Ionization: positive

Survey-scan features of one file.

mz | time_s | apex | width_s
595.219 | 252 | 2.5e4 | 2
590.948 | 252 | 2.5e4 | 2
681.929 | 252 | 2.4e4 | 2
806.892 | 252 | 2.4e4 | 2
592.949 | 252 | 2.3e4 | 2
586.657 | 252 | 2.3e4 | 2
814.308 | 252 | 2.2e4 | 2
584.942 | 252 | 2.2e4 | 2
596.951 | 252 | 2.1e4 | 2
815.699 | 252 | 2.1e4 | 2
594.222 | 252 | 2.0e4 | 2
823.112 | 252 | 1.9e4 | 2
604.349 | 252 | 1.9e4 | 2
824.504 | 252 | 1.7e4 | 2
603.500 | 252 | 1.7e4 | 2
593.800 | 252 | 6.9e4 | 2
600.803 | 252 | 5.4e4 | 2
697.263 | 252 | 5.0e4 | 2
600.231 | 252 | 4.6e4 | 2
697.096 | 252 | 4.4e4 | 2
599.950 | 252 | 4.1e4 | 2
600.940 | 252 | 3.9e4 | 3
600.372 | 252 | 3.8e4 | 2
690.755 | 252 | 3.7e4 | 2
600.653 | 252 | 3.4e4 | 2
605.959 | 252 | 3.1e4 | 2
696.272 | 252 | 3.0e4 | 2
606.806 | 252 | 2.8e4 | 2
601.645 | 252 | 2.8e4 | 2
696.439 | 252 | 2.8e4 | 2
601.500 | 252 | 2.6e4 | 2
599.524 | 252 | 2.5e4 | 2
595.358 | 252 | 2.4e4 | 2
824.309 | 252 | 2.2e4 | 2
595.071 | 252 | 2.2e4 | 1
696.931 | 252 | 2.2e4 | 2
705.267 | 252 | 2.1e4 | 2
816.490 | 252 | 1.9e4 | 2
601.224 | 252 | 1.8e4 | 2
598.497 | 252 | 1.7e4 | 1
598.346 | 252 | 1.7e4 | 2
606.107 | 252 | 1.6e4 | 3
831.922 | 252 | 1.4e4 | 2
606.665 | 253 | 4.3e4 | 2
606.377 | 253 | 4.2e4 | 2
612.810 | 253 | 4.0e4 | 2
606.523 | 253 | 3.9e4 | 2
607.229 | 253 | 3.6e4 | 2
607.088 | 253 | 3.6e4 | 2
605.814 | 253 | 3.4e4 | 2
704.432 | 253 | 3.1e4 | 2
703.778 | 253 | 2.9e4 | 2
703.616 | 253 | 2.7e4 | 2
601.082 | 253 | 2.6e4 | 2
705.431 | 253 | 2.4e4 | 2
833.110 | 253 | 2.4e4 | 2
599.669 | 253 | 2.3e4 | 2
607.804 | 253 | 2.3e4 | 2
612.527 | 253 | 2.2e4 | 2
610.501 | 253 | 2.1e4 | 2
607.654 | 253 | 2.1e4 | 2
704.269 | 253 | 2.1e4 | 2
712.607 | 253 | 1.7e4 | 3
612.669 | 253 | 3.7e4 | 2
613.528 | 253 | 3.4e4 | 3
611.959 | 253 | 2.7e4 | 2
711.772 | 253 | 2.7e4 | 2
607.372 | 253 | 2.7e4 | 2
612.110 | 253 | 2.7e4 | 2
619.239 | 253 | 2.4e4 | 2
605.669 | 253 | 2.3e4 | 2
618.817 | 253 | 2.1e4 | 2
613.804 | 253 | 2.0e4 | 2
613.235 | 253 | 1.9e4 | 1
609.955 | 253 | 1.8e4 | 2
616.811 | 253 | 1.7e4 | 2
615.811 | 253 | 1.7e4 | 2
718.285 | 253 | 1.6e4 | 2
712.930 | 253 | 1.2e4 | 2
841.522 | 253 | 1.2e4 | 2
710.940 | 253 | 1.2e4 | 3
859.525 | 253 | 1.2e4 | 2
614.231 | 253 | 1.1e4 | 2
612.961 | 253 | 3.6e4 | 2
625.387 | 253 | 2.5e4 | 2
619.961 | 253 | 2.3e4 | 3
719.279 | 253 | 2.1e4 | 2
711.937 | 253 | 1.9e4 | 3
625.248 | 253 | 1.7e4 | 2
726.447 | 253 | 1.7e4 | 2
612.257 | 253 | 1.7e4 | 2
471.181 | 253 | 1.6e4 | 2
613.093 | 253 | 1.6e4 | 2
624.822 | 253 | 1.6e4 | 2
626.662 | 253 | 1.5e4 | 2
719.108 | 253 | 1.5e4 | 2
625.114 | 253 | 1.4e4 | 2
618.537 | 253 | 1.4e4 | 2
619.384 | 253 | 1.3e4 | 1
727.279 | 253 | 1.3e4 | 2
719.938 | 253 | 1.2e4 | 2
726.281 | 253 | 1.1e4 | 2
628.664 | 253 | 9.4e3 | 2
619.809 | 254 | 2.5e4 | 2
631.678 | 254 | 2.2e4 | 2
631.822 | 254 | 2.0e4 | 2
631.536 | 254 | 1.9e4 | 2
625.536 | 254 | 1.8e4 | 2
625.816 | 254 | 1.7e4 | 2
637.830 | 254 | 1.6e4 | 2
632.388 | 254 | 1.5e4 | 1
624.972 | 254 | 1.5e4 | 1
631.392 | 254 | 1.5e4 | 2
631.969 | 254 | 1.3e4 | 1
630.974 | 254 | 1.3e4 | 2
760.586 | 254 | 1.0e4 | 8
734.780 | 254 | 9.1e3 | 2
733.134 | 254 | 8.2e3 | 2
637.127 | 254 | 8.0e3 | 2
638.673 | 254 | 1.2e4 | 2
632.238 | 254 | 1.1e4 | 2
644.823 | 254 | 8.7e3 | 1
741.457 | 254 | 7.5e3 | 2
239.966 | 254 | 6.5e3 | 4
231.907 | 254 | 6.4e3 | 17
650.692 | 254 | 6.6e3 | 1
651.258 | 254 | 6.0e3 | 1
755.971 | 254 | 5.8e3 | 2
113.962 | 254 | 1.3e4 | 93
656.836 | 254 | 5.2e3 | 2
780.550 | 256 | 5.3e3 | 8
479.143 | 256 | 2.3e4 | 3
187.126 | 257 | 7.1e4 | 2
247.244 | 257 | 1.3e4 | 3
290.074 | 257 | 7.8e3 | 4
202.215 | 258 | 7.1e3 | 2
353.227 | 259 | 5.9e3 | 2
987.741 | 259 | 5.7e3 | 3
261.110 | 259 | 3.0e4 | 3
987.993 | 259 | 7.2e3 | 2
262.236 | 261 | 1.3e4 | 2
199.182 | 261 | 1.2e4 | 2
271.063 | 261 | 2.9e4 | 2
255.942 | 264 | 9.3e3 | 3
298.044 | 271 | 3.5e4 | 2
188.920 | 271 | 1.3e4 | 1
316.054 | 271 | 1.2e4 | 1
280.096 | 271 | 7.6e3 | 3
273.956 | 271 | 5.2e3 | 3
255.942 | 273 | 9.0e3 | 2
557.220 | 274 | 1.6e4 | 2
279.096 | 274 | 8.0e3 | 3
231.907 | 276 | 6.3e3 | 4
287.173 | 276 | 7.0e3 | 3
316.247 | 277 | 6.9e3 | 2
367.137 | 278 | 6.6e3 | 3
231.904 | 278 | 5.8e3 | 3
250.177 | 279 | 6.1e3 | 7
231.907 | 280 | 6.1e3 | 3
279.092 | 280 | 1.1e4 | 43
208.943 | 280 | 6.4e3 | 104
160.986 | 281 | 7.4e3 | 107
271.188 | 282 | 1.0e4 | 3
247.176 | 283 | 5.4e3 | 3
225.195 | 283 | 4.5e4 | 3
292.153 | 284 | 2.0e4 | 3
165.045 | 285 | 7.0e3 | 106
156.040 | 287 | 8.9e3 | 123
529.383 | 288 | 1.1e4 | 2
143.996 | 288 | 2.6e4 | 106
130.966 | 289 | 2.6e4 | 89
285.079 | 290 | 3.4e4 | 2
353.156 | 290 | 1.5e4 | 3
287.076 | 290 | 1.1e4 | 3
255.945 | 290 | 1.1e4 | 3
309.132 | 291 | 3.7e4 | 2
255.942 | 292 | 1.1e4 | 4
365.277 | 292 | 5.5e3 | 2
231.907 | 293 | 6.9e3 | 43
299.183 | 294 | 3.1e4 | 3
230.246 | 295 | 5.6e4 | 2
255.945 | 295 | 1.2e4 | 3
288.291 | 296 | 7.7e3 | 5
255.942 | 297 | 1.1e4 | 3
614.180 | 298 | 8.7e3 | 3
385.305 | 299 | 5.6e3 | 2
139.017 | 300 | 5.4e3 | 122
414.299 | 300 | 4.2e4 | 2
432.309 | 300 | 6.2e3 | 3
298.044 | 301 | 3.2e4 | 1
198.939 | 301 | 1.3e4 | 56
318.879 | 301 | 1.1e4 | 2
280.097 | 301 | 8.3e3 | 1
488.270 | 301 | 6.2e3 | 3
254.246 | 301 | 7.4e3 | 2
272.257 | 302 | 1.1e4 | 2
200.236 | 304 | 4.1e4 | 2
128.950 | 304 | 1.3e4 | 117
255.945 | 304 | 1.2e4 | 6
158.960 | 304 | 1.1e4 | 112
272.933 | 304 | 8.6e3 | 51
97.991 | 305 | 4.0e4 | 106
82.014 | 305 | 6.1e3 | 122
289.292 | 305 | 8.0e3 | 3
255.942 | 305 | 1.2e4 | 4
491.229 | 306 | 4.1e4 | 2
215.158 | 306 | 3.4e4 | 3
535.205 | 306 | 1.6e4 | 2
318.106 | 306 | 1.1e4 | 3
218.151 | 307 | 5.3e3 | 43
255.251 | 308 | 5.4e3 | 3
239.966 | 309 | 8.7e3 | 61
214.251 | 309 | 1.3e4 | 3
348.988 | 310 | 6.2e3 | 4
350.984 | 310 | 5.9e3 | 3
327.179 | 311 | 7.3e3 | 2
128.019 | 312 | 9.3e3 | 116
256.299 | 312 | 6.7e3 | 3
288.287 | 312 | 5.5e3 | 3
228.267 | 313 | 6.7e3 | 3
230.246 | 313 | 3.4e4 | 3
344.277 | 314 | 1.3e4 | 2
714.983 | 314 | 1.1e4 | 2
255.945 | 315 | 1.2e4 | 4
126.989 | 316 | 5.2e3 | 79
238.216 | 317 | 5.9e3 | 3
462.341 | 317 | 7.6e3 | 3
839.466 | 317 | 6.7e3 | 3
184.002 | 317 | 1.3e4 | 107
839.456 | 317 | 5.5e3 | 3
760.582 | 318 | 8.0e3 | 58
298.273 | 319 | 5.7e3 | 3
280.263 | 319 | 3.5e4 | 2
174.127 | 319 | 2.6e4 | 3
387.322 | 320 | 5.0e4 | 3
324.235 | 320 | 1.7e4 | 3
255.945 | 320 | 1.4e4 | 17
142.976 | 321 | 3.6e4 | 117
110.008 | 322 | 1.6e4 | 106
185.114 | 324 | 6.9e3 | 101
437.192 | 325 | 2.5e4 | 3
460.267 | 325 | 2.0e4 | 2
453.167 | 325 | 7.2e3 | 3
415.211 | 325 | 7.8e3 | 3
268.261 | 326 | 1.0e4 | 3
429.368 | 326 | 2.2e4 | 3
346.197 | 326 | 2.1e4 | 3
238.112 | 327 | 2.5e4 | 3
459.465 | 327 | 2.9e4 | 2
238.109 | 327 | 2.6e4 | 2
159.076 | 327 | 7.9e3 | 2
325.139 | 327 | 7.6e3 | 2
482.319 | 327 | 5.7e3 | 3
307.127 | 327 | 7.5e3 | 2
413.337 | 329 | 6.4e4 | 3
337.234 | 329 | 5.2e3 | 5
123.040 | 329 | 1.3e4 | 123
293.208 | 329 | 6.1e3 | 5
468.310 | 330 | 3.0e4 | 3
302.305 | 330 | 4.4e4 | 2
468.305 | 330 | 2.7e4 | 4
253.633 | 330 | 6.3e3 | 2
279.092 | 330 | 1.0e4 | 43
188.919 | 331 | 1.4e4 | 1
316.054 | 331 | 1.3e4 | 1
101.949 | 331 | 1.1e4 | 8
318.874 | 331 | 9.3e3 | 1
280.098 | 331 | 8.7e3 | 1
231.908 | 331 | 8.5e3 | 7
151.034 | 331 | 6.8e3 | 96
273.955 | 331 | 6.0e3 | 9
167.012 | 331 | 1.8e4 | 95
539.208 | 331 | 1.4e4 | 2
457.230 | 331 | 7.9e3 | 3
158.027 | 332 | 2.6e4 | 123
258.278 | 332 | 6.8e3 | 3
160.984 | 332 | 6.0e3 | 4
318.299 | 333 | 1.5e4 | 4
272.200 | 333 | 1.3e4 | 3
459.380 | 334 | 6.4e3 | 4
288.200 | 334 | 6.9e3 | 3
492.307 | 334 | 6.2e3 | 6
272.933 | 335 | 8.1e3 | 7
134.116 | 335 | 5.2e3 | 119
197.172 | 335 | 1.3e4 | 125
112.977 | 335 | 1.1e4 | 123
455.382 | 335 | 9.1e3 | 3
215.092 | 335 | 5.3e3 | 68
426.258 | 336 | 1.0e4 | 4
426.263 | 336 | 9.6e3 | 3
382.315 | 337 | 1.6e4 | 3
175.132 | 337 | 7.4e3 | 3
231.904 | 337 | 5.6e3 | 2
253.633 | 337 | 7.4e4 | 2
104.106 | 337 | 6.3e4 | 3
490.290 | 337 | 3.8e4 | 2
468.531 | 337 | 2.3e4 | 2
552.260 | 337 | 1.9e4 | 3
262.637 | 337 | 1.4e4 | 3
295.608 | 337 | 1.2e4 | 3
282.277 | 337 | 6.9e3 | 4
569.249 | 337 | 6.5e3 | 2
450.296 | 338 | 5.1e3 | 3
263.198 | 339 | 1.5e4 | 3
239.966 | 340 | 9.0e3 | 36
278.638 | 340 | 5.9e3 | 2
518.323 | 340 | 1.9e4 | 3
255.942 | 341 | 1.2e4 | 6
350.254 | 341 | 5.7e3 | 5
494.322 | 341 | 6.2e4 | 3
214.089 | 341 | 4.5e4 | 122
516.305 | 341 | 7.2e3 | 3
228.267 | 341 | 3.5e4 | 3
231.907 | 342 | 5.9e3 | 3
315.231 | 343 | 4.6e4 | 2
300.288 | 343 | 3.9e4 | 3
322.270 | 343 | 1.8e4 | 3
255.945 | 343 | 1.2e4 | 3
284.292 | 343 | 1.0e4 | 3
252.269 | 344 | 9.4e3 | 3
264.268 | 344 | 7.3e3 | 3
118.064 | 344 | 1.6e4 | 116
149.058 | 345 | 1.1e4 | 2
512.334 | 346 | 1.2e4 | 2
231.907 | 346 | 5.8e3 | 6
416.336 | 346 | 5.2e3 | 3
410.265 | 346 | 1.0e4 | 3
416.342 | 346 | 5.3e3 | 3
452.278 | 346 | 7.4e4 | 2
245.615 | 346 | 9.6e3 | 2
447.180 | 346 | 9.2e3 | 3
474.257 | 346 | 7.3e3 | 3
490.224 | 346 | 7.0e3 | 2
434.266 | 346 | 5.5e3 | 3
242.282 | 347 | 8.7e3 | 3
578.277 | 348 | 3.6e4 | 3
258.650 | 348 | 1.3e4 | 3
275.644 | 348 | 1.3e4 | 5
300.626 | 348 | 8.1e3 | 3
317.111 | 348 | 5.5e3 | 3
494.549 | 348 | 5.2e4 | 3
308.615 | 348 | 1.9e4 | 3
595.266 | 348 | 1.2e4 | 3
494.727 | 348 | 1.2e4 | 2
513.297 | 348 | 8.7e3 | 2
476.312 | 348 | 8.6e3 | 3
267.645 | 348 | 7.9e3 | 3
532.274 | 348 | 6.3e3 | 3
372.309 | 349 | 3.2e4 | 3
258.278 | 349 | 1.3e4 | 3
502.293 | 349 | 1.1e4 | 4
255.193 | 350 | 3.4e4 | 3
482.323 | 350 | 2.8e4 | 3
304.299 | 350 | 1.7e4 | 3
260.638 | 350 | 6.4e3 | 3
258.281 | 350 | 1.3e4 | 2
255.945 | 350 | 1.1e4 | 29
605.550 | 350 | 6.8e3 | 94
322.295 | 350 | 8.4e3 | 3
277.236 | 351 | 1.2e4 | 3
343.245 | 351 | 4.3e4 | 3
256.299 | 351 | 5.4e3 | 3
321.263 | 352 | 2.4e4 | 3
511.158 | 352 | 1.6e4 | 3
527.131 | 352 | 8.9e3 | 3
302.305 | 352 | 2.0e4 | 3
284.295 | 352 | 6.4e3 | 4
478.293 | 353 | 2.0e4 | 3
140.999 | 353 | 1.1e4 | 123
267.139 | 353 | 1.5e4 | 3
337.273 | 353 | 8.6e3 | 3
415.352 | 353 | 1.2e4 | 3
279.647 | 354 | 4.9e4 | 3
542.320 | 354 | 2.1e4 | 2
604.291 | 354 | 8.9e3 | 3
321.624 | 354 | 6.1e3 | 3
319.195 | 354 | 5.2e3 | 4
272.936 | 355 | 7.4e3 | 3
544.337 | 355 | 1.6e4 | 3
291.645 | 355 | 5.7e3 | 3
296.295 | 355 | 5.1e3 | 3
291.196 | 356 | 6.8e3 | 3
440.276 | 356 | 9.0e3 | 3
260.638 | 357 | 5.7e4 | 3
504.306 | 357 | 2.9e4 | 3
566.276 | 357 | 1.5e4 | 3
482.550 | 357 | 1.3e4 | 2
302.616 | 357 | 8.3e3 | 3
260.641 | 358 | 5.6e4 | 2
269.643 | 358 | 9.6e3 | 3
526.293 | 358 | 1.3e4 | 3
398.325 | 359 | 1.7e4 | 5
303.647 | 359 | 1.8e4 | 3
568.339 | 359 | 7.1e4 | 3
473.198 | 360 | 3.7e4 | 3
502.293 | 360 | 3.4e4 | 2
258.623 | 360 | 2.6e4 | 3
500.273 | 360 | 2.4e4 | 3
516.241 | 360 | 1.9e4 | 3
337.274 | 360 | 1.6e4 | 3
